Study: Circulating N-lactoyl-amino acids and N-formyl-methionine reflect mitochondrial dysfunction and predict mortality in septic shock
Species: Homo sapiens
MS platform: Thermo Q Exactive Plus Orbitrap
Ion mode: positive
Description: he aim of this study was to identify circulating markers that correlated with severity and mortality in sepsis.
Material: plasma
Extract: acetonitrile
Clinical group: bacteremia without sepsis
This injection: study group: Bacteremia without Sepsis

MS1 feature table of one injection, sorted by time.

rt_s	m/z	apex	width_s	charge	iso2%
288	134.060	3.3e5	9	-	-
288	277.116	3.2e5	5	-	-
288	219.098	2.3e5	6	-	-
288	220.037	2.1e5	6	-	-
288	77.038	1.3e5	7	-	-
288	96.053	8.3e4	7	-	-
290	160.037	1.3e6	5	-	-
290	241.079	6.2e5	6	-	-
290	242.113	5.0e5	5	-	-
290	307.026	4.3e5	8	-	-
290	347.095	2.9e5	5	-	-
290	246.108	2.9e5	6	-	-
290	353.084	2.5e5	5	-	-
290	291.105	2.1e5	6	-	-
290	94.065	1.9e5	7	-	-
290	202.119	1.1e5	10	-	-
290	349.073	1.1e5	9	-	-
290	198.097	9.7e4	9	-	-
290	319.100	9.7e4	7	-	-
290	93.057	9.3e4	6	-	-
290	147.113	7.2e4	7	-	-
291	196.023	1.1e6	7	-	-
291	122.081	8.3e5	12	-	-
291	196.108	7.9e5	5	-	-
291	391.101	6.4e5	6	-	-
291	316.982	4.4e5	3	-	-
291	277.176	4.1e5	5	-	-
291	162.076	3.8e5	6	-	-
291	247.079	3.7e5	7	-	-
291	303.191	3.2e5	6	-	-
291	387.163	2.8e5	9	-	-
291	185.960	2.3e5	3	-	-
291	337.109	2.1e5	7	-	-
291	213.085	1.7e5	5	-	-
291	306.030	1.6e5	6	-	-
291	390.105	1.5e5	6	-	-
291	198.021	1.1e5	6	-	-
291	90.091	9.9e4	9	-	-
291	501.199	8.0e4	9	-	-
291	153.066	6.1e4	9	-	-
292	188.103	1.3e6	7	1	-
292	119.084	9.0e5	14	-	-
292	129.066	7.8e5	6	-	-
292	147.076	7.3e5	6	-	-
292	169.058	7.0e5	5	-	-
292	136.043	6.0e5	7	-	-
292	307.096	5.7e5	7	1	-
292	118.101	3.8e5	5	-	-
292	72.083	2.7e5	5	-	-
292	134.081	2.2e5	9	-	-
292	201.984	2.0e5	7	-	-
292	159.113	1.9e5	10	-	-
292	219.146	1.7e5	5	-	-
292	73.078	1.6e5	6	-	-
292	339.141	1.6e5	8	-	-
292	191.103	1.3e5	5	-	-
292	407.076	1.2e5	7	-	-
292	118.173	1.0e5	6	-	-
292	337.142	9.9e4	6	-	-
292	237.087	9.4e4	9	-	-
292	222.079	9.1e4	5	-	-
293	398.033	1.1e6	8	-	-
293	319.186	7.4e5	5	-	-
293	74.024	6.8e5	6	-	-
293	795.058	4.6e5	6	1	38
293	315.127	4.5e5	6	-	-
293	273.018	4.2e5	8	-	-
293	98.035	3.9e5	10	-	-
293	161.094	3.8e5	7	-	-
293	115.061	2.9e5	8	-	-
293	596.546	2.7e5	6	1	-
293	124.087	2.5e5	39	-	-
293	259.201	2.4e5	7	-	-
293	162.050	2.3e5	9	-	-
293	817.039	1.8e5	6	-	-
293	682.139	1.6e5	5	-	-
293	245.097	1.4e5	5	-	-
293	460.540	1.2e5	5	-	-
293	732.551	1.1e5	5	-	-
293	471.531	1.0e5	6	-	-
293	187.108	1.0e5	8	-	-
293	222.097	9.9e4	8	-	-
293	159.064	9.8e4	5	-	-
293	98.071	8.1e4	7	-	-
293	97.040	7.8e4	11	-	-
294	773.077	1.3e6	6	1	29
294	158.081	1.1e6	6	-	-
294	493.130	6.2e5	6	-	-
294	228.098	4.0e5	5	-	-
294	130.050	3.7e5	7	-	-
294	585.556	3.6e5	5	-	-
294	618.145	3.2e5	6	-	-
294	557.125	2.6e5	5	-	-
294	176.092	2.0e5	6	-	-
294	140.071	1.6e5	5	-	-
294	533.111	9.4e4	5	-	-
294	99.067	9.0e4	5	-	-
294	103.050	6.0e4	6	-	-
295	523.048	1.5e6	7	1	-
295	251.037	1.4e6	6	-	-
295	114.055	1.4e6	6	-	-
295	145.134	1.2e6	6	-	-
295	108.011	7.8e5	6	-	-
295	167.049	6.8e5	6	-	-
295	127.021	5.7e5	6	-	-
295	188.128	5.0e5	6	-	-
295	198.074	4.6e5	6	-	-
295	143.049	4.4e5	6	-	-
295	648.062	3.9e5	6	-	-
295	85.028	3.7e5	4	-	-
295	501.066	3.6e5	5	-	-
295	120.102	3.0e5	6	-	-
295	218.092	2.6e5	5	-	-
295	534.039	2.6e5	6	-	-
295	166.086	2.5e5	9	-	-
295	127.019	2.4e5	6	-	-
295	376.051	2.1e5	6	-	-
295	313.053	2.0e5	5	-	-
295	659.053	1.8e5	5	-	-
295	400.028	1.6e5	6	-	-
295	477.213	1.5e5	9	-	-
295	286.107	1.5e5	5	-	-
295	75.055	1.4e5	15	-	-
295	829.135	1.1e5	6	-	-
295	586.055	1.1e5	5	-	-
295	597.046	8.0e4	5	-	-
295	96.044	5.5e4	7	-	-
297	381.105	6.0e5	5	-	-
297	294.155	5.1e5	5	-	-
297	305.124	4.3e5	7	-	-
297	125.071	3.6e5	6	-	-
297	322.157	3.6e5	6	-	-
297	397.080	3.6e5	5	-	-
297	545.030	3.3e5	8	1	-
297	163.978	2.5e5	16	-	-
297	300.175	2.5e5	6	-	-
297	172.073	2.2e5	8	-	-
297	199.001	2.1e5	19	-	-
297	283.082	1.0e5	6	-	-
297	189.031	7.8e4	7	-	-
298	316.137	5.6e5	10	-	-
298	420.015	5.2e5	9	-	-
298	100.076	4.7e5	5	-	-
298	206.136	3.7e5	7	-	-
298	244.111	2.2e5	9	-	-
298	105.068	1.9e5	7	-	-
298	243.170	1.7e5	6	-	-
298	567.011	1.7e5	5	-	-
299	70.065	1.4e6	5	-	-
299	205.121	1.0e6	7	-	-
299	410.257	6.5e5	5	-	-
299	229.124	6.3e5	5	-	-
299	347.217	5.0e5	5	-	-
299	167.031	4.4e5	5	-	-
299	220.004	3.1e5	7	-	-
299	100.112	2.8e5	7	-	-
299	104.067	2.8e5	5	-	-
299	185.960	2.8e5	9	-	-
299	321.202	2.2e5	5	-	-
299	82.065	2.2e5	9	-	-
299	86.032	2.0e5	5	-	-
299	208.140	1.9e5	6	-	-
300	100.076	1.0e6	5	-	-
300	273.130	2.3e5	6	-	-
300	254.150	2.0e5	5	-	-
301	160.034	1.5e6	5	-	-
301	246.095	9.2e5	6	-	-
301	95.060	8.2e5	7	-	-
301	316.982	5.9e5	7	-	-
301	252.115	4.5e5	5	-	-
301	241.085	3.2e5	5	-	-
301	251.137	3.1e5	6	-	-
301	230.152	2.9e5	8	-	-
301	254.111	2.6e5	3	-	-
301	463.979	2.4e5	7	-	-
301	226.012	2.1e5	5	-	-
301	188.176	1.3e5	30	-	-
301	256.300	1.2e5	13	-	-
302	233.063	1.3e6	8	-	-
302	175.108	7.9e5	6	-	-
302	160.037	7.9e5	5	-	-
302	162.112	4.8e5	6	-	-
302	410.064	4.0e5	5	-	-
302	196.094	3.8e5	5	-	-
302	195.074	3.5e5	5	-	-
302	138.068	2.3e5	7	-	-
302	354.122	2.2e5	14	-	-
302	388.082	2.0e5	6	-	-
302	176.128	1.2e5	12	-	-
304	166.084	1.4e6	6	-	-
304	200.035	6.1e5	7	-	-
304	304.151	3.4e5	5	-	-
304	203.041	3.2e5	13	-	-
304	115.392	2.5e5	9	-	-
304	307.065	2.5e5	7	-	-
304	116.756	2.5e5	9	-	-
304	430.161	2.2e5	10	-	-
304	136.022	1.8e5	30	-	-
304	219.084	1.8e5	10	-	-
304	196.069	1.8e5	7	-	-
